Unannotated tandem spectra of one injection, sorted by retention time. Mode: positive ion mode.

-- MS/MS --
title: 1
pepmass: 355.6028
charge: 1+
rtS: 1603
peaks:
213.121 : 31%
215.135 : 18%
223.036 : 25%
224.969 : 16%
233.073 : 17%
241.124 : 28%
251.146 : 21%
293.234 : 21%
319.209 : 100%
337.200 : 33%

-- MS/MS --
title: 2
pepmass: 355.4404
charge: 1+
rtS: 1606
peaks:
209.132 : 39%
215.100 : 21%
223.083 : 25%
241.128 : 64%
245.055 : 33%
255.149 : 20%
273.178 : 20%
287.211 : 22%
319.200 : 100%
337.148 : 39%

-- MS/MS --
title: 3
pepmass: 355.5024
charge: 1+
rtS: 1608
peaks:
209.054 : 29%
213.085 : 23%
215.089 : 13%
227.116 : 44%
237.115 : 18%
241.129 : 41%
245.086 : 21%
319.226 : 100%
320.235 : 19%
337.250 : 27%

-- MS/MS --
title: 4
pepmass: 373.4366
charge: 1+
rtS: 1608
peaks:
319.294 : 8%
337.237 : 14%
355.219 : 100%
356.258 : 19%

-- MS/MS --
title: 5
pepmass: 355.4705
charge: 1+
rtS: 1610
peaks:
213.134 : 67%
227.138 : 64%
237.125 : 27%
241.117 : 37%
261.112 : 55%
291.196 : 50%
293.195 : 44%
295.197 : 32%
319.236 : 100%
337.191 : 80%

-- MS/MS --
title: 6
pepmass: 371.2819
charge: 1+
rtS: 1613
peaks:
243.135 : 6%
245.028 : 9%
253.040 : 7%
265.199 : 6%
270.082 : 6%
317.236 : 10%
325.258 : 6%
335.200 : 60%
335.363 : 8%
353.219 : 100%

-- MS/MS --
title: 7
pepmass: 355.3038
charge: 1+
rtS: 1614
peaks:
209.059 : 67%
213.106 : 66%
227.084 : 82%
239.103 : 30%
241.184 : 100%
249.117 : 31%
271.148 : 30%
319.231 : 92%
320.211 : 27%
337.224 : 83%

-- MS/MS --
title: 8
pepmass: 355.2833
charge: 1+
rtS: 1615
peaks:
213.116 : 31%
215.095 : 20%
227.110 : 34%
241.143 : 58%
245.130 : 12%
273.110 : 11%
295.209 : 22%
309.202 : 11%
319.211 : 100%
337.212 : 86%

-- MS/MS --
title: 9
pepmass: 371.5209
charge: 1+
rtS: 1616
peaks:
223.117 : 6%
235.173 : 6%
283.203 : 6%
284.148 : 7%
313.147 : 17%
317.206 : 6%
320.745 : 6%
335.197 : 53%
353.228 : 100%
354.212 : 12%

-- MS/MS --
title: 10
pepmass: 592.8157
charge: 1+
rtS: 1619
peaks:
218.111 : 18%
396.270 : 25%
397.275 : 7%
556.445 : 51%
557.421 : 35%
574.409 : 100%
575.400 : 26%

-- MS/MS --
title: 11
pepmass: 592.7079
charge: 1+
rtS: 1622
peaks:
218.069 : 15%
396.301 : 19%
397.302 : 6%
556.397 : 64%
557.434 : 10%
574.398 : 100%
575.422 : 17%

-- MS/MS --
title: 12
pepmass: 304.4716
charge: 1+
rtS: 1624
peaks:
212.233 : 100%
212.484 : 7%
213.199 : 25%

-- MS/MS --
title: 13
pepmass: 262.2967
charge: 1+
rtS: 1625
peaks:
206.086 : 87%
215.961 : 100%

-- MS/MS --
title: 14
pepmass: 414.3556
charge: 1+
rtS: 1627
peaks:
201.135 : 11%
203.154 : 9%
229.102 : 9%
238.048 : 7%
243.201 : 14%
321.223 : 69%
322.253 : 12%
339.233 : 100%
340.238 : 17%
396.293 : 20%

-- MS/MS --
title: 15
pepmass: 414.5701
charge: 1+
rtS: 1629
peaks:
201.108 : 12%
215.142 : 17%
243.175 : 11%
278.203 : 8%
321.216 : 52%
322.234 : 12%
332.256 : 9%
339.260 : 100%
340.268 : 19%
396.227 : 11%

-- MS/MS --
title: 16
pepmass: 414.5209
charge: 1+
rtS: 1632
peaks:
203.171 : 6%
215.116 : 12%
229.154 : 9%
243.172 : 18%
278.163 : 8%
306.194 : 9%
321.268 : 69%
322.248 : 13%
339.203 : 100%
340.220 : 32%

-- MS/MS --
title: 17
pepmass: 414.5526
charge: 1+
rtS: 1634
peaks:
211.071 : 13%
215.097 : 9%
239.145 : 8%
265.940 : 8%
321.212 : 37%
322.251 : 11%
332.184 : 13%
339.210 : 100%
340.182 : 15%
396.299 : 17%

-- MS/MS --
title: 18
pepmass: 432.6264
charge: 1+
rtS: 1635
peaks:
339.254 : 11%
414.281 : 100%
414.438 : 7%
415.310 : 28%

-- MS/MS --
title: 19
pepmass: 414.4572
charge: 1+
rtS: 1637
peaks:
201.133 : 8%
203.081 : 9%
224.068 : 9%
243.167 : 8%
304.170 : 9%
321.243 : 60%
322.199 : 10%
339.260 : 100%
340.208 : 27%
396.295 : 26%

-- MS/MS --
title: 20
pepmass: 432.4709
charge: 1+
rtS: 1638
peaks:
321.253 : 5%
339.231 : 16%
414.262 : 100%
415.279 : 21%

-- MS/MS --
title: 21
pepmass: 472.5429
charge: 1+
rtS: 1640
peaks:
319.236 : 10%
337.233 : 22%
412.258 : 100%
413.291 : 24%
454.277 : 5%

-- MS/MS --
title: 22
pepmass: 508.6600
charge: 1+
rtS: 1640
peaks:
319.208 : 5%
337.260 : 13%
412.298 : 100%
413.293 : 20%
430.295 : 16%
431.295 : 5%
448.291 : 15%
472.288 : 56%
473.298 : 11%
490.332 : 27%

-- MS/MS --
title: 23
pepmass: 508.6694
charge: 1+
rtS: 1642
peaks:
337.218 : 13%
412.274 : 100%
413.259 : 29%
430.330 : 11%
448.279 : 10%
472.279 : 45%
473.288 : 10%
490.309 : 26%
491.288 : 4%

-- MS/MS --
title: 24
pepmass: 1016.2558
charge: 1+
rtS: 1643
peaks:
319.193 : 16%
337.214 : 29%
412.252 : 100%
413.323 : 20%
430.336 : 13%
448.289 : 15%
472.382 : 25%
490.256 : 31%
508.297 : 48%
509.298 : 11%

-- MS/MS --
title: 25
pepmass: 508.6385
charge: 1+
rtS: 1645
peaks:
337.222 : 15%
412.279 : 100%
413.274 : 15%
430.322 : 18%
448.301 : 15%
472.288 : 57%
473.319 : 10%
490.299 : 27%

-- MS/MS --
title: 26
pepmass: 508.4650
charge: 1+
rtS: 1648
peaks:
337.253 : 9%
412.294 : 100%
413.311 : 5%
430.280 : 17%
448.294 : 12%
472.292 : 32%
473.303 : 6%
490.278 : 24%

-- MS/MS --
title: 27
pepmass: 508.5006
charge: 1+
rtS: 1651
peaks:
337.299 : 11%
412.261 : 100%
413.265 : 13%
415.199 : 5%
430.262 : 16%
448.304 : 12%
472.282 : 52%
473.227 : 7%
490.324 : 34%
491.294 : 5%

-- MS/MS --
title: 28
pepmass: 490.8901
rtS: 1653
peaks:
337.226 : 8%
338.210 : 5%
412.281 : 100%
413.276 : 34%
415.244 : 4%
430.242 : 10%
431.301 : 5%
472.301 : 50%
473.298 : 14%

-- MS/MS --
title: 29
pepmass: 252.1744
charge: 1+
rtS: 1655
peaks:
209.116 : 100%

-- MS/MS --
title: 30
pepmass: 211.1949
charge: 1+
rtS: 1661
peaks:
211.398 : 100%

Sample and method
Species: Salinispora
Mass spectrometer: amaZon X
Preparation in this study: Crude extracts of Salinispora cultures analysed by LC-MS/MS in positive mode on an amaZon X ion-trap instrument.
Sample: method: positive mode, amaZon X ion trap; material: crude extract of culture
Data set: Salinispora species from Brazil
